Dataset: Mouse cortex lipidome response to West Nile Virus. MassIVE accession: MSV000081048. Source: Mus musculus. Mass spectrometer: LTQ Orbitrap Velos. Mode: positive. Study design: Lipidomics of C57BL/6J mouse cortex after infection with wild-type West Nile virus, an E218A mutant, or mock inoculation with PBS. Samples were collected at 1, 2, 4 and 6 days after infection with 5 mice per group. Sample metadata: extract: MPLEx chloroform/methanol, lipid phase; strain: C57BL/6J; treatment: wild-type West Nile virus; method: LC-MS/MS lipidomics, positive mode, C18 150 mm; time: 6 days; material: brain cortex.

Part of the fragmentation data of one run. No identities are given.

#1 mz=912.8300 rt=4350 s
    488.4175|30
    507.5699|28
    627.7771|24
    648.7909|47
    868.2798|25
    894.1251|26
    895.0825|100
    895.9412|24

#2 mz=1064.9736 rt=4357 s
    269.2295|5
    311.3369|7
    623.7024|20
    638.8796|6
    651.6850|13
    662.7238|6
    679.5395|7
    757.2819|17
    777.5341|7
    808.7570|19
    897.0231|6
    928.0117|9
    932.5956|5
    951.1246|8
    963.2048|13
    976.9781|7
    1004.1251|9
    1006.8302|8
    1028.1539|15
    1047.0980|100
    1047.7399|7
    1056.4756|6

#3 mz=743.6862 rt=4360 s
    265.1904|9
    319.2180|5
    377.1782|6
    379.2926|8
    473.0482|8
    489.4345|8
    553.6248|5
    562.4427|15
    602.6309|7
    632.8547|6
    642.7437|15
    644.7552|9
    645.8121|7
    646.7419|6
    682.6946|13
    687.8003|9
    697.8811|7
    700.7853|9
    703.0896|5
    714.7986|6
    725.1161|22
    725.8324|100
    726.8622|27
    727.7687|8

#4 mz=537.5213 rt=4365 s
    123.1291|21
    127.0771|8
    141.1201|28
    149.0859|13
    229.2108|12
    239.2371|19
    281.2744|76
    283.1754|19
    297.0841|15
    299.3730|19
    308.0253|13
    331.1360|13
    349.2976|8
    351.2029|4
    356.4379|4
    357.1323|7
    369.3362|5
    383.4044|5
    395.7162|7
    401.1644|9
    411.5057|12
    417.0406|7
    425.4018|28
    463.4400|14
    464.4361|5
    465.4987|25
    481.2934|41
    482.5335|27
    483.4555|53
    494.5135|18
    496.7976|6
    503.5431|9
    504.1492|10
    505.2794|9
    506.4164|11
    519.3749|100

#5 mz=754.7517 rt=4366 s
    311.2502|26
    312.3399|39
    313.2533|13
    326.2563|15
    339.2806|34
    340.2836|42
    341.3490|19
    354.3398|11
    367.3585|23
    368.3564|41
    369.3757|24
    382.4218|10
    387.1241|100
    395.3758|11
    396.4024|23
    397.4284|17
    423.4369|19
    424.4057|51
    425.3908|37
    438.4864|20
    439.4606|17
    451.4687|24
    452.4438|64
    453.4553|58
    466.4693|19
    467.4597|13
    479.4476|18
    480.5115|58
    481.4977|55
    494.4572|12
    495.5080|9
    508.5025|14
    509.6150|15
    613.5712|12
    736.6554|11
    737.6907|13

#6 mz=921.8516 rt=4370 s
    207.0014|15
    234.8471|13
    285.3477|20
    359.1449|12
    445.2529|14
    453.7790|17
    479.4769|19
    485.4236|15
    554.4529|14
    560.5297|13
    579.2555|14
    580.5275|19
    583.5924|16
    636.5883|80
    637.6423|21
    664.3722|36
    665.8629|20
    667.0828|26
    669.2202|14
    683.2783|18
    687.8199|18
    750.1001|15
    777.6392|10
    824.5387|23
    829.5330|12
    836.8826|33
    838.8099|95
    849.2776|14
    861.6073|26
    878.4852|18
    885.9535|23
    889.3234|17
    893.7079|14
    894.7395|26
    903.9237|100
    904.9357|53

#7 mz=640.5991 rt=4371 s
    94.0043|50
    160.0473|49
    184.8059|48
    264.7312|46
    283.2610|100
    327.7859|44
    386.8362|42

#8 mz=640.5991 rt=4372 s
    203.1000|5
    227.2705|6
    283.2459|19
    300.2786|4
    311.1912|8
    319.2758|6
    339.3170|5
    369.3873|17
    423.4586|5
    437.5328|15
    460.1656|6
    492.5429|5
    497.3615|13
    503.3322|5
    516.4537|7
    522.4276|8
    526.4836|5
    554.7190|6
    564.4907|6
    580.4615|8
    584.3024|9
    592.3646|9
    595.5391|17
    596.5547|5
    599.3270|5
    614.9072|12
    622.7498|100
    623.5915|24
    624.7612|7

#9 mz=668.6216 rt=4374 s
    235.1931|10
    239.1147|20
    271.0464|13
    277.2657|18
    295.2860|88
    296.2555|9
    311.3492|54
    312.2835|14
    337.3117|9
    340.0322|65
    370.3548|97
    417.0528|13
    446.2972|13
    482.3842|22
    503.3007|9
    505.1266|9
    519.5268|15
    521.1970|10
    523.1204|12
    538.6346|10
    570.7047|14
    593.8915|13
    595.4458|11
    605.6656|10
    608.6880|17
    609.7761|14
    610.4876|10
    622.7426|9
    625.0864|13
    627.2351|10
    633.6679|18
    636.7071|12
    650.6804|67
    651.6478|100
    652.3984|81
    660.3572|28

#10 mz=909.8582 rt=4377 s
    268.2959|12
    404.2650|15
    414.3513|13
    444.1110|11
    486.5402|21
    514.5117|14
    519.2542|14
    550.2104|9
    581.6111|16
    582.7053|23
    597.5940|13
    606.5889|25
    607.5606|23
    608.7554|37
    609.7437|19
    626.5715|16
    627.6738|36
    636.8999|10
    649.5492|33
    663.8303|10
    701.9747|14
    703.9614|16
    729.9226|9
    751.9052|10
    777.7367|14
    826.8658|17
    839.9426|13
    848.2946|20
    850.0709|13
    864.1986|12
    867.6772|21
    873.2251|15
    874.0388|42
    874.8807|14
    891.8590|91
    892.9036|100

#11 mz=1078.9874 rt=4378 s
    332.1091|21
    409.2768|9
    479.7720|7
    507.6966|7
    550.4522|5
    551.5030|11
    601.7061|11
    642.5758|7
    660.8262|8
    708.5067|7
    740.9390|8
    795.6360|7
    807.7196|11
    808.8835|13
    906.7426|5
    908.5579|10
    914.1063|6
    938.0133|20
    943.8563|11
    946.0792|17
    960.2267|8
    965.0748|9
    978.1481|9
    1001.7394|12
    1019.0717|15
    1021.1843|24
    1034.0782|14
    1035.9496|22
    1043.2405|11
    1045.1625|6
    1047.0490|26
    1049.0852|34
    1050.0912|39
    1060.3661|21
    1061.1672|100
    1062.0479|20

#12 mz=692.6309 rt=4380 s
    255.2585|35
    317.1670|6
    327.2783|39
    367.3491|37
    437.3853|24
    455.4624|20
    493.1736|17
    495.3734|28
    520.5974|18
    559.6797|37
    588.4244|27
    595.3758|25
    674.5952|14
    675.5768|100
    676.2391|36

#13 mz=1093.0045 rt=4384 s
    255.1820|8
    311.8904|33
    423.6554|8
    492.3830|36
    509.7659|27
    538.4620|10
    587.7922|20
    699.9741|18
    707.1121|19
    713.9210|23
    721.9272|7
    739.3403|13
    762.9866|8
    807.7441|10
    941.9690|15
    957.0847|10
    997.4186|12
    1005.2317|9
    1010.7692|17
    1034.4049|13
    1035.1283|11
    1036.3328|16
    1037.2306|13
    1041.1667|13
    1047.0012|8
    1048.2378|20
    1051.2466|7
    1057.3372|20
    1058.2379|33
    1064.3435|12
    1065.1128|12
    1065.9983|11
    1067.1635|9
    1074.2379|33
    1075.3004|100
    1076.0122|9

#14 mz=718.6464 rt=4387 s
    184.0259|20
    347.1526|9
    369.3314|17
    419.3536|12
    430.4061|13
    435.1177|11
    493.2764|15
    504.8889|14
    535.6066|11
    559.6259|6
    562.8508|9
    573.8979|9
    575.6559|9
    577.4943|44
    580.8230|9
    593.3579|6
    608.4091|5
    617.3740|6
    644.6553|5
    648.6488|8
    659.0115|9
    663.7477|5
    665.1194|6
    671.7849|4
    675.6432|11
    686.7008|24
    699.7505|12
    700.9247|51
    701.6936|100

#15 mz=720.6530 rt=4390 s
    147.1782|24
    233.1648|11
    283.2911|23
    293.0457|12
    300.1237|12
    353.1716|48
    354.1057|42
    441.3496|46
    451.3195|77
    464.3745|26
    465.4246|43
    468.3858|52
    475.4298|64
    481.4937|20
    483.3778|19
    494.5918|36
    507.4377|20
    519.4724|12
    530.2963|77
    547.5192|36
    555.4150|15
    575.3000|38
    595.3719|100
    605.4545|62
    623.7800|13
    669.7483|18
    678.4330|25
    688.8654|68
    689.9126|16
    701.0229|52
    702.8496|93
    703.5413|17

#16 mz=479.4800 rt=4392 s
    405.4093|21
    407.4174|5
    425.4422|100
    426.3795|15
    461.4242|9

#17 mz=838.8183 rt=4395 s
    184.0729|100
    500.5379|4
    630.9005|5

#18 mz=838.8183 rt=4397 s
    184.1113|16
    205.1246|7
    341.3891|8
    390.3164|7
    414.4127|15
    489.2689|6
    511.3142|11
    537.4791|14
    541.6241|8
    565.5576|22
    593.6215|10
    611.5958|12
    615.1959|8
    653.7379|32
    691.4609|7
    693.7809|9
    697.3306|10
    699.5231|9
    715.5127|15
    722.6663|12
    726.9871|10
    740.7076|7
    755.7101|8
    756.7577|7
    761.6099|16
    763.8473|10
    778.7373|21
    791.6073|100
    792.9039|15
    797.1569|6
    803.0148|8
    807.7910|10
    811.8571|6
    817.8029|6
    820.8672|76
    821.9779|46

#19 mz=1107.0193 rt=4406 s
    349.3495|8
    479.3863|7
    544.6200|7
    572.4598|9
    770.8674|7
    806.0270|7
    935.1008|7
    949.1099|9
    1024.1688|9
    1057.4243|6
    1059.8046|11
    1061.0879|6
    1071.1746|4
    1074.1499|14
    1087.1891|12
    1089.1244|100
    1105.2500|10

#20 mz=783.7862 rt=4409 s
    146.9819|7
    184.0727|100
    185.0766|11
    264.2677|5
    265.2718|5
    600.5023|4

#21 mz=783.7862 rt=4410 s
    184.0577|73
    312.1920|8
    341.3142|5
    370.3715|6
    385.6919|4
    387.1362|12
    395.4070|5
    415.2631|4
    452.4076|6
    496.4804|5
    497.6709|5
    499.6794|4
    508.5764|6
    518.5741|5
    523.9999|5
    524.6400|5
    600.5421|11
    603.8604|18
    605.8914|11
    621.5527|13
    651.1742|5
    695.8121|11
    699.8561|5
    723.7733|24
    724.5951|100
    725.5621|25
    727.8588|5
    738.2134|5
    739.5881|10
    748.7010|5
    753.9054|4
    765.7639|12
    766.7119|17

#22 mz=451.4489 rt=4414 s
    123.1311|7
    125.0854|5
    195.0167|5
    359.3757|8
    363.3275|5
    377.3361|7
    379.3952|5
    393.3484|4
    394.3967|4
    397.3917|100
    398.3658|6
    406.3095|7
    433.3608|61
    434.3517|21

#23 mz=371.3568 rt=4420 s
    135.0340|29
    136.1252|43
    146.9998|30
    148.0143|32
    149.0890|31
    161.1117|31
    162.0168|68
    176.0651|28
    177.1722|25
    190.1607|36
    203.2136|26
    204.0932|44
    205.1570|47
    216.0950|43
    217.0690|47
    218.2366|20
    219.1859|22
    230.2200|26
    231.2460|24
    234.2556|52
    235.1107|34
    244.1859|67
    245.1141|93
    247.2333|33
    258.2557|61
    259.2288|100
    260.2906|68
    261.2682|72
    274.2872|56
    275.2806|49
    287.2380|35
    288.2133|41
    289.2806|63
    315.3531|26
    328.9735|72
    353.2608|28

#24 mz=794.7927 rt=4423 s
    297.2945|4
    326.3718|11
    339.3731|9
    340.3115|6
    353.4016|60
    368.3709|7
    381.4048|23
    395.4195|16
    396.4760|22
    409.4785|28
    410.4015|29
    423.4846|22
    424.5032|63
    452.4865|63
    465.5316|17
    479.5150|67
    480.4735|100
    493.6020|7
    494.6052|21
    507.8378|11
    508.5724|39
    535.6302|7
    654.6049|7
    775.3003|6
    777.7869|6
    778.6754|8

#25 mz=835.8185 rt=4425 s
    184.0874|100
    185.1916|29
    221.2709|10
    247.0159|6
    310.3044|11
    311.3724|5
    350.4041|9
    373.1839|19
    458.1982|17
    467.3588|47
    468.2092|20
    506.1768|6
    525.2660|5
    530.4325|12
    545.4833|19
    552.3071|8
    564.6320|17
    579.3721|5
    592.3010|16
    628.4062|10
    652.4184|11
    664.4725|7
    681.4954|7
    726.5831|6
    737.6859|11
    747.5264|17
    748.7106|16
    772.8915|5
    775.5000|13
    776.5366|15
    779.3590|7
    789.7682|11
    793.7520|8
    808.7684|5
    817.7491|62
    818.7827|20

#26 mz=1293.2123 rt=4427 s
    409.2414|23
    742.7227|14
    753.6824|20
    787.7117|22
    789.7015|6
    801.5421|6
    841.9276|13
    893.9424|10
    900.5905|17
    948.0614|5
    1040.8385|9
    1041.8140|12
    1081.0536|23
    1081.8503|53
    1163.0046|14
    1177.2683|28
    1200.1970|22
    1205.4064|13
    1209.5848|17
    1213.2472|22
    1231.5553|24
    1232.1599|13
    1233.6254|9
    1234.2590|9
    1236.4858|20
    1242.4976|15
    1275.2827|100
    1276.3689|22
    1277.2549|23

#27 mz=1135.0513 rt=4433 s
    297.2903|29
    336.4167|7
    479.5622|13
    516.2760|26
    612.4918|28
    693.6048|11
    721.9109|16
    749.7867|13
    777.6989|14
    882.7906|10
    903.8835|13
    1005.5106|25
    1006.2074|14
    1031.8369|6
    1035.8892|9
    1047.3020|11
    1075.5730|15
    1077.2722|4
    1078.3158|35
    1079.3130|100
    1087.2025|12
    1089.3340|19
    1091.2684|8
    1093.5033|19
    1099.2997|25
    1101.4773|12
    1103.3453|13
    1107.3873|44
    1117.2528|85
    1118.2188|31
    1121.2877|12
    1130.2208|23

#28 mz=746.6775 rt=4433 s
    95.0854|7
    109.1010|5
    184.0728|100
    605.5469|20

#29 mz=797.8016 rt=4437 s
    208.0950|21
    412.2682|6
    428.0754|17
    430.3472|32
    459.3233|25
    496.3557|15
    551.7150|29
    569.5208|16
    585.7133|8
    609.5131|21
    616.6697|13
    617.6562|51
    634.8562|20
    635.9148|37
    656.5107|28
    667.4824|8
    672.0145|9
    677.7758|18
    687.7701|28
    697.4700|10
    701.0081|9
    714.0449|20
    719.5754|6
    722.7037|13
    725.9703|14
    736.0079|10
    738.7456|8
    752.2949|36
    755.3571|8
    756.8496|14
    766.9070|31
    779.7778|100
    780.6788|29
    781.9125|6

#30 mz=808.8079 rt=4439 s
    184.0571|8
    185.1600|6
    311.2771|5
    339.3242|10
    340.3028|7
    353.3598|5
    354.3363|9
    367.3262|48
    368.3358|43
    381.3150|5
    382.3533|6
    395.2993|31
    396.3621|39
    423.3813|64
    424.4001|100
    437.4289|6
    438.4664|17
    441.1906|7
    451.4300|85
    452.3715|62
    465.4866|6
    466.5293|14
    479.4507|66
    480.4554|56
    493.4396|5
    494.5526|23
    507.4939|13
    508.5375|26
    538.4986|5
    629.6859|10
    750.4392|9
    751.4329|9
    791.8604|6
    792.9382|5

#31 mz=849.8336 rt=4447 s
    205.2566|3
    295.1458|2
    421.3177|1
    424.4472|4
    439.4003|4
    457.4121|3
    467.5612|1
    519.5387|1
    527.6675|4
    548.6975|1
    551.5767|1
    552.3816|3
    575.6266|6
    576.6560|1
    578.6526|3
    593.3931|8
    617.3182|5
    621.7291|2
    635.3989|5
    714.8706|14
    717.4053|1
    761.9221|3
    765.8008|2
    795.6484|4
    814.0972|8
    822.9564|4
    831.8213|12
    832.9080|4
    849.8372|100

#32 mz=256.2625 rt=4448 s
    102.0341|5
    116.0267|5
    158.1820|6
    168.1134|7
    172.1157|6
    180.2032|5
    182.1245|10
    186.1933|8
    192.0866|4
    194.1830|5
    196.1418|36
    197.1486|6
    198.2198|16
    214.1729|16
    220.1714|18
    224.0598|6
    228.1781|15
    238.1144|100
    239.0783|79
    256.2661|50

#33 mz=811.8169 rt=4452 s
    183.9670|100
    185.0290|14
    385.4465|7
    528.2205|6
    538.5233|4
    619.8025|4
    628.5965|15
    630.7209|8
    631.6978|98
    633.6552|6
    648.6021|8
    649.6589|30
    713.4702|8
    717.6274|4
    751.7924|18
    752.6002|36
    755.8253|5
    776.6069|8
    793.7872|35
    794.6056|24
    802.2963|7

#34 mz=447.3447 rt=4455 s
    85.0578|11
    99.0942|10
    141.0627|66
    148.9910|10
    289.0675|100
    307.1743|31
    429.4749|5

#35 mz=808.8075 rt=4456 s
    174.0701|6
    184.0511|100
    264.3146|12
    311.3484|4
    367.3182|4
    395.3544|8
    445.3302|4
    475.4636|6
    479.4841|6
    535.5940|9
    563.6160|8
    616.7677|7
    625.7580|12
    628.6857|25
    630.7141|14
    646.7400|36
    647.6748|19
    696.9608|5
    710.8778|7
    712.0516|6
    720.6019|8
    748.5352|7
    749.7152|35
    751.0511|13
    786.9014|7
    790.6538|19
    791.7286|21

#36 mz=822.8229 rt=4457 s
    325.0394|6
    339.2788|9
    353.2974|51
    354.3564|22
    367.3124|22
    368.4126|16
    381.3789|63
    382.4243|34
    395.3958|23
    396.4119|30
    409.3452|34
    410.3990|23
    423.4688|30
    424.4479|30
    437.4755|34
    438.4454|39
    451.4304|54
    452.4714|45
    465.4238|23
    466.5067|29
    479.4953|80
    480.5498|100
    493.5227|14
    494.4390|41
    508.5645|66
    509.5717|4
    522.5859|14
    536.6152|16
    578.4827|5
    684.0613|5
    765.9080|6
    805.8458|14
    806.9492|11

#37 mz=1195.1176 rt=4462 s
    309.3090|7
    317.3600|6
    405.1805|8
    507.4539|6
    521.6974|9
    586.4084|16
    623.5735|14
    685.4836|5
    729.5599|8
    773.8810|13
    834.9266|16
    839.4828|8
    846.7371|18
    849.7355|29
    851.7366|6
    921.6703|17
    959.7134|7
    973.9312|19
    1000.3419|6
    1027.9854|20
    1030.7528|4
    1036.9965|13
    1109.9869|10
    1133.2186|16
    1134.9156|32
    1135.5646|27
    1137.0728|17
    1139.1577|5
    1147.1586|12
    1149.1964|19
    1171.4022|11
    1177.3774|76
    1178.1764|100

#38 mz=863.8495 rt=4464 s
    323.1069|10
    459.2532|14
    461.4586|13
    466.3544|42
    493.3853|18
    503.4481|8
    510.5294|11
    523.1970|44
    617.6827|26
    634.4816|17
    635.3098|28
    650.3755|26
    673.3976|23
    677.8856|40
    711.8116|37
    713.3174|23
    722.5956|11
    723.4844|23
    749.4618|54
    754.6530|33
    790.7418|26
    794.7571|27
    797.6448|17
    803.4811|9
    805.6302|56
    819.6442|15
    825.1350|53
    829.6780|10
    833.6266|39
    834.4220|25
    845.8467|84
    846.7589|100

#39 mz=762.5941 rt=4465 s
    183.9702|100
    185.0461|8
    744.6583|6
    745.7476|18

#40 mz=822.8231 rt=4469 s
    285.2810|8
    325.3937|8
    341.1284|8
    350.2433|15
    353.3744|40
    362.8517|14
    381.3626|30
    382.2828|6
    416.4568|11
    451.2686|13
    465.3664|20
    479.5656|47
    481.5446|6
    493.6798|6
    507.5904|100
    519.5704|25
    535.7743|22
    551.3823|16
    600.7567|9
    611.4200|11
    623.4235|34
    630.8615|22
    642.5697|22
    650.4624|16
    681.4861|17
    689.7559|12
    714.5609|19
    737.7258|15
    762.2837|6
    763.5258|16
    764.7526|24
    765.5125|9
    766.6515|14
    776.6284|8
    797.2572|16
    804.9080|56
